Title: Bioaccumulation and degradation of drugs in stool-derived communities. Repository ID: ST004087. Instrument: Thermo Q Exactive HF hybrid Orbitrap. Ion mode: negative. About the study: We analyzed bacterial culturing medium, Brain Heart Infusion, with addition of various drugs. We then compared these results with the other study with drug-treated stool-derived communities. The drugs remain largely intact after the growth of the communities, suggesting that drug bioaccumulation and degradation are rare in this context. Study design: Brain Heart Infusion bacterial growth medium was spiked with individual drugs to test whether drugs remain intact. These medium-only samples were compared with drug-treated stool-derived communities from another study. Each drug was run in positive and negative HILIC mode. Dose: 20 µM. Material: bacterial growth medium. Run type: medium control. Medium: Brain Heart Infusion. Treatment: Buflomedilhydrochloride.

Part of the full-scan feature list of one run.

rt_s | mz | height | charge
153 | 201.981 | 2.6e5 | -
153 | 156.077 | 2.1e5 | -
153 | 807.911 | 1.9e5 | -
153 | 297.070 | 1.8e5 | -
153 | 314.173 | 1.6e5 | -
153 | 326.135 | 1.5e5 | -
153 | 489.236 | 1.3e5 | -
154 | 331.998 | 1.4e6 | 1
154 | 399.985 | 1.2e6 | 1
154 | 467.973 | 7.9e5 | -
154 | 535.960 | 6.2e5 | -
154 | 223.083 | 3.2e5 | -
154 | 312.119 | 1.5e5 | -
154 | 521.186 | 1.4e5 | -
154 | 506.237 | 1.1e6 | 1
154 | 227.077 | 1.0e6 | -
154 | 347.047 | 5.9e5 | -
154 | 415.035 | 5.3e5 | -
154 | 483.022 | 2.9e5 | -
154 | 95.013 | 2.8e5 | -
154 | 551.010 | 2.5e5 | -
154 | 338.134 | 2.2e5 | -
154 | 618.998 | 1.7e5 | -
154 | 342.131 | 1.5e5 | -
154 | 219.081 | 1.0e6 | -
154 | 131.034 | 1.0e6 | -
154 | 284.162 | 8.5e5 | -
154 | 381.188 | 8.3e5 | -
154 | 602.284 | 7.8e5 | 1
154 | 356.146 | 7.6e5 | -
154 | 499.205 | 6.0e5 | -
154 | 358.199 | 3.4e5 | -
154 | 85.029 | 3.3e5 | -
154 | 209.066 | 3.3e5 | -
154 | 305.018 | 3.0e5 | -
154 | 128.442 | 2.7e5 | -
154 | 350.109 | 2.7e5 | -
154 | 316.188 | 2.7e5 | -
154 | 569.258 | 2.6e5 | -
154 | 171.041 | 2.6e5 | -
154 | 443.179 | 2.5e5 | -
154 | 326.109 | 2.4e5 | -
154 | 262.093 | 1.7e5 | -
155 | 299.098 | 1.3e6 | -
155 | 124.007 | 9.6e5 | -
155 | 338.109 | 9.4e5 | -
155 | 77.024 | 9.3e5 | -
155 | 77.026 | 9.1e5 | -
155 | 411.199 | 8.5e5 | -
155 | 129.032 | 6.6e5 | -
155 | 170.045 | 6.1e5 | -
155 | 371.266 | 5.5e5 | -
155 | 399.144 | 3.9e5 | -
155 | 242.078 | 3.7e5 | -
155 | 75.008 | 3.2e5 | -
155 | 256.044 | 2.9e5 | -
155 | 349.125 | 2.7e5 | -
155 | 369.215 | 2.7e5 | -
155 | 343.125 | 2.6e5 | -
155 | 218.067 | 2.4e5 | -
155 | 340.125 | 2.4e5 | -
155 | 125.024 | 2.1e5 | -
155 | 512.273 | 2.1e5 | -
155 | 626.316 | 1.6e5 | -
155 | 210.957 | 1.5e5 | -
155 | 413.204 | 1.3e5 | -
155 | 184.072 | 1.3e5 | -
155 | 385.210 | 1.3e6 | 1
155 | 346.162 | 9.8e5 | -
155 | 144.029 | 7.3e5 | -
155 | 132.029 | 7.2e5 | -
155 | 193.071 | 6.6e5 | -
155 | 329.109 | 5.0e5 | -
155 | 173.056 | 4.8e5 | -
155 | 431.167 | 4.4e5 | -
155 | 201.051 | 4.2e5 | -
155 | 324.094 | 3.6e5 | -
155 | 202.108 | 3.5e5 | -
155 | 432.163 | 3.1e5 | -
155 | 357.214 | 3.0e5 | -
155 | 341.183 | 2.9e5 | -
155 | 207.051 | 2.8e5 | -
155 | 327.131 | 2.6e5 | -
155 | 468.220 | 2.4e5 | -
155 | 421.183 | 2.4e5 | -
155 | 126.019 | 2.4e5 | -
155 | 284.045 | 2.4e5 | -
155 | 72.992 | 2.3e5 | -
155 | 191.056 | 1.8e5 | -
155 | 424.032 | 1.8e5 | -
155 | 359.120 | 1.6e5 | -
155 | 259.094 | 1.6e5 | -
156 | 440.252 | 1.4e6 | 1
156 | 205.065 | 1.3e6 | -
156 | 682.379 | 1.3e6 | 1
156 | 279.099 | 1.2e6 | -
156 | 354.131 | 1.1e6 | -
156 | 115.003 | 1.1e6 | -
156 | 332.183 | 9.9e5 | 1
156 | 232.931 | 9.4e5 | -
156 | 216.051 | 8.2e5 | -
156 | 278.981 | 7.4e5 | -
156 | 188.056 | 6.7e5 | -
156 | 117.928 | 5.2e5 | -
156 | 229.937 | 4.7e5 | -
156 | 385.129 | 4.6e5 | -
156 | 470.190 | 4.4e5 | -
156 | 393.188 | 4.4e5 | -
156 | 264.110 | 4.4e5 | -
156 | 61.987 | 4.2e5 | -
156 | 247.094 | 3.9e5 | -
156 | 438.209 | 3.7e5 | -
156 | 325.066 | 3.5e5 | -
156 | 352.151 | 3.4e5 | -
156 | 429.155 | 3.4e5 | -
156 | 176.056 | 3.4e5 | -
156 | 129.936 | 3.3e5 | -
156 | 239.067 | 3.1e5 | -
156 | 416.131 | 3.0e5 | -
156 | 202.035 | 3.0e5 | -
156 | 64.269 | 2.6e5 | -
156 | 64.270 | 2.6e5 | -
156 | 114.055 | 2.4e5 | -
156 | 90.027 | 2.2e5 | -
156 | 363.178 | 2.1e5 | -
156 | 326.125 | 2.0e5 | -
156 | 114.933 | 1.8e5 | -
156 | 371.194 | 1.6e5 | -
156 | 175.024 | 1.4e6 | -
156 | 666.348 | 1.1e6 | 1
156 | 275.089 | 1.1e6 | -
156 | 87.008 | 8.6e5 | -
156 | 583.310 | 8.3e5 | 1
156 | 218.013 | 5.8e5 | -
156 | 704.310 | 5.8e5 | 1
156 | 271.991 | 5.3e5 | -
156 | 774.333 | 4.6e5 | 1
156 | 317.099 | 4.1e5 | -
156 | 152.986 | 3.8e5 | -
156 | 204.051 | 3.7e5 | -
156 | 246.062 | 3.5e5 | -
156 | 343.199 | 3.3e5 | -
156 | 445.231 | 3.2e5 | -
156 | 415.220 | 2.8e5 | -
156 | 317.045 | 2.8e5 | -
156 | 439.220 | 2.6e5 | -
156 | 142.050 | 2.4e5 | -
156 | 220.083 | 2.2e5 | -
156 | 388.064 | 1.5e5 | -
156 | 99.008 | 1.4e5 | -
156 | 459.247 | 1.3e5 | -
157 | 302.172 | 9.8e5 | 1
157 | 640.332 | 9.3e5 | -
157 | 292.131 | 6.5e5 | -
157 | 435.200 | 5.4e5 | -
157 | 228.062 | 4.6e5 | -
157 | 359.055 | 4.3e5 | -
157 | 335.146 | 4.3e5 | -
157 | 314.099 | 3.8e5 | -
157 | 241.081 | 3.7e5 | -
157 | 447.192 | 1.4e6 | 1
157 | 159.040 | 5.2e5 | -
157 | 333.973 | 3.8e5 | -
157 | 473.153 | 3.8e5 | -
157 | 147.040 | 3.4e5 | -
157 | 104.034 | 3.1e5 | -
157 | 399.273 | 2.2e5 | -
157 | 311.050 | 2.0e5 | -
157 | 273.018 | 1.8e5 | -
157 | 469.206 | 1.6e5 | -
157 | 321.076 | 1.6e5 | -
157 | 342.988 | 1.4e5 | -
157 | 261.073 | 1.0e6 | -
157 | 185.056 | 9.5e5 | -
157 | 459.137 | 9.3e5 | -
157 | 576.235 | 6.2e5 | 1
157 | 314.993 | 5.7e5 | -
157 | 286.105 | 5.1e5 | -
157 | 153.066 | 4.2e5 | -
157 | 233.078 | 3.8e5 | -
157 | 60.766 | 3.5e5 | -
157 | 60.765 | 3.2e5 | -
157 | 129.102 | 3.0e5 | -
157 | 244.059 | 2.6e5 | -
157 | 327.118 | 2.6e5 | -
157 | 141.066 | 2.4e5 | -
157 | 503.200 | 2.2e5 | -
157 | 347.194 | 2.1e5 | -
157 | 171.077 | 1.9e5 | -
157 | 260.127 | 1.9e5 | -
157 | 287.088 | 1.7e5 | -
157 | 216.064 | 1.7e5 | -
157 | 127.051 | 1.7e5 | -
158 | 351.105 | 9.7e5 | -
158 | 433.194 | 7.4e5 | 1
158 | 358.125 | 5.4e5 | -
158 | 329.060 | 5.3e5 | -
158 | 407.167 | 4.3e5 | -
158 | 373.123 | 3.9e5 | -
158 | 64.783 | 3.5e5 | -
158 | 64.782 | 3.5e5 | -
158 | 461.190 | 3.3e5 | -
158 | 283.055 | 3.2e5 | -
158 | 376.136 | 3.1e5 | -
158 | 406.183 | 2.9e5 | -
158 | 395.167 | 2.2e5 | -
158 | 519.268 | 1.9e5 | -
158 | 534.242 | 1.6e5 | -
158 | 402.150 | 1.5e5 | -
158 | 275.071 | 7.3e5 | -
158 | 472.169 | 4.9e5 | -
158 | 854.427 | 3.9e5 | 1
158 | 576.271 | 3.3e5 | 1
158 | 277.123 | 2.5e5 | -
158 | 327.131 | 2.4e5 | -
158 | 365.157 | 1.9e5 | -
158 | 301.131 | 1.8e5 | -
158 | 241.119 | 1.3e5 | -
159 | 435.246 | 7.9e5 | -
159 | 331.113 | 6.8e5 | -
159 | 242.126 | 4.7e5 | -
159 | 245.078 | 3.0e5 | -
159 | 474.221 | 2.8e5 | -
159 | 548.294 | 1.4e5 | -
159 | 395.131 | 8.3e5 | -
159 | 355.199 | 6.4e5 | -
159 | 353.049 | 5.1e5 | -
159 | 439.194 | 3.7e5 | -
159 | 476.273 | 3.0e5 | -
159 | 401.204 | 3.0e5 | -
159 | 187.072 | 2.9e5 | -
159 | 398.204 | 1.5e5 | -
159 | 350.138 | 1.4e5 | -
159 | 412.220 | 1.4e6 | 1
159 | 436.157 | 1.1e6 | -
159 | 202.072 | 4.8e5 | -
159 | 276.073 | 2.6e5 | -
159 | 462.257 | 2.6e5 | -
159 | 463.241 | 2.1e5 | -
159 | 135.001 | 2.0e5 | -
159 | 137.033 | 1.7e5 | -
160 | 316.115 | 1.4e6 | -
160 | 156.066 | 1.4e6 | -
160 | 354.141 | 1.3e6 | -
160 | 229.046 | 1.3e6 | -
160 | 227.104 | 1.2e6 | -
160 | 209.066 | 1.2e6 | -
160 | 387.061 | 1.1e6 | -
160 | 281.114 | 1.1e6 | 1
160 | 383.167 | 1.0e6 | -
160 | 205.035 | 8.2e5 | -
160 | 329.183 | 7.9e5 | -
160 | 131.034 | 7.4e5 | -
160 | 332.183 | 6.8e5 | -
160 | 130.061 | 6.2e5 | -
160 | 333.016 | 5.9e5 | -
160 | 163.024 | 5.5e5 | -
160 | 310.097 | 4.8e5 | -
160 | 314.100 | 4.8e5 | -
160 | 179.731 | 4.3e5 | -
160 | 178.384 | 4.3e5 | -
160 | 415.140 | 4.1e5 | -
160 | 219.051 | 4.0e5 | -
160 | 247.044 | 3.3e5 | -
160 | 202.035 | 3.3e5 | -
160 | 218.103 | 3.0e5 | -
160 | 233.930 | 2.8e5 | -
160 | 476.237 | 2.6e5 | -
160 | 214.083 | 2.5e5 | -
160 | 419.215 | 2.4e5 | -
160 | 196.028 | 2.0e5 | -
160 | 251.077 | 1.6e5 | -
160 | 148.033 | 1.5e5 | -
160 | 498.258 | 1.3e5 | -
160 | 278.981 | 1.3e6 | -
160 | 278.125 | 1.3e6 | 1
160 | 424.032 | 1.2e6 | -
160 | 279.099 | 1.1e6 | -
160 | 522.231 | 1.1e6 | -
160 | 330.077 | 1.1e6 | -
160 | 458.188 | 1.0e6 | -
160 | 196.072 | 9.7e5 | -
160 | 410.131 | 9.6e5 | -
160 | 262.087 | 9.1e5 | -
160 | 626.299 | 8.4e5 | 1
160 | 265.095 | 8.2e5 | -
160 | 188.092 | 6.6e5 | -
160 | 454.205 | 6.4e5 | -
160 | 130.050 | 6.0e5 | -
160 | 367.105 | 5.7e5 | -
160 | 275.089 | 5.3e5 | -
160 | 410.178 | 5.1e5 | -
160 | 431.215 | 4.7e5 | -
160 | 417.200 | 4.6e5 | -
160 | 440.080 | 4.6e5 | -
160 | 338.136 | 4.5e5 | -
160 | 89.779 | 4.3e5 | -
160 | 223.028 | 4.2e5 | -
160 | 357.251 | 3.8e5 | -
160 | 243.018 | 3.6e5 | -
160 | 443.215 | 3.5e5 | -
160 | 131.045 | 3.4e5 | -
160 | 529.263 | 3.4e5 | -
160 | 272.089 | 3.4e5 | -
160 | 89.781 | 3.3e5 | -
160 | 486.258 | 3.3e5 | -
160 | 85.029 | 3.2e5 | -
160 | 393.152 | 2.7e5 | -
160 | 385.173 | 2.6e5 | -
160 | 221.067 | 2.5e5 | -
160 | 401.076 | 2.5e5 | -
160 | 490.166 | 2.4e5 | -
160 | 456.247 | 2.3e5 | -
160 | 312.022 | 2.3e5 | -
160 | 319.984 | 2.2e5 | -
160 | 389.130 | 2.2e5 | -
160 | 490.253 | 2.1e5 | -
160 | 137.024 | 1.9e5 | -
160 | 357.104 | 1.7e5 | -
160 | 233.971 | 1.7e5 | -
160 | 88.987 | 1.6e5 | -
160 | 260.078 | 1.4e5 | -
161 | 470.152 | 1.2e6 | 1
161 | 560.240 | 1.1e6 | -
161 | 484.215 | 9.9e5 | -
161 | 498.231 | 8.2e5 | -
161 | 446.142 | 6.8e5 | -
161 | 242.043 | 6.3e5 | -
161 | 284.045 | 6.1e5 | -
161 | 319.171 | 5.9e5 | -
161 | 118.050 | 5.5e5 | -
161 | 284.136 | 5.1e5 | -
161 | 371.267 | 4.1e5 | -
161 | 573.268 | 4.1e5 | -
161 | 272.078 | 3.9e5 | -
161 | 234.062 | 3.7e5 | -
161 | 298.070 | 3.5e5 | -
161 | 447.210 | 3.2e5 | -
161 | 496.215 | 3.2e5 | -
161 | 261.979 | 2.9e5 | -
161 | 200.056 | 2.9e5 | -
161 | 351.087 | 2.6e5 | -
161 | 215.032 | 2.5e5 | -
161 | 457.231 | 2.3e5 | -
161 | 357.142 | 2.3e5 | -
161 | 502.252 | 2.3e5 | -
161 | 233.936 | 2.2e5 | -
161 | 261.088 | 2.2e5 | -
161 | 470.226 | 2.1e5 | -
161 | 354.105 | 2.0e5 | -
161 | 392.118 | 2.0e5 | -
161 | 326.124 | 1.8e5 | -
161 | 473.226 | 1.8e5 | -
161 | 429.163 | 1.7e5 | -
161 | 138.019 | 1.4e5 | -
161 | 544.263 | 8.1e5 | -
161 | 422.142 | 7.7e5 | -
161 | 183.974 | 3.5e5 | -
161 | 744.341 | 2.8e5 | -
161 | 633.291 | 2.1e5 | -
161 | 61.033 | 1.6e5 | -
161 | 61.032 | 1.6e5 | -
161 | 146.938 | 1.6e5 | -
161 | 306.113 | 1.4e5 | -
162 | 263.071 | 1.4e6 | -
162 | 468.220 | 3.6e5 | -
162 | 495.258 | 3.5e5 | -
162 | 463.205 | 1.7e5 | -
162 | 457.158 | 1.5e5 | -
162 | 226.039 | 1.3e6 | -
162 | 315.168 | 1.3e6 | 1
162 | 435.189 | 1.1e6 | 1
162 | 526.216 | 1.0e6 | -
162 | 191.056 | 7.1e5 | -
162 | 155.046 | 5.7e5 | -
162 | 262.057 | 4.0e5 | -
162 | 202.997 | 3.7e5 | -
162 | 574.273 | 3.0e5 | -
162 | 402.200 | 1.6e5 | -
162 | 298.114 | 1.3e6 | -
162 | 267.099 | 9.5e5 | -
162 | 628.311 | 9.4e5 | 1
162 | 753.380 | 8.8e5 | 1
162 | 171.077 | 8.5e5 | -
162 | 72.008 | 8.0e5 | -
162 | 317.136 | 6.1e5 | -
162 | 258.979 | 6.0e5 | -
162 | 186.038 | 5.7e5 | -
162 | 375.189 | 5.2e5 | -
162 | 289.141 | 4.9e5 | -
162 | 61.279 | 4.3e5 | -
162 | 210.992 | 4.3e5 | -
162 | 216.051 | 3.8e5 | -
162 | 119.047 | 3.8e5 | -
162 | 61.278 | 3.8e5 | -
162 | 246.111 | 3.7e5 | -
162 | 206.067 | 3.6e5 | -
162 | 396.054 | 3.2e5 | -
162 | 276.102 | 3.1e5 | -
162 | 389.205 | 2.9e5 | -
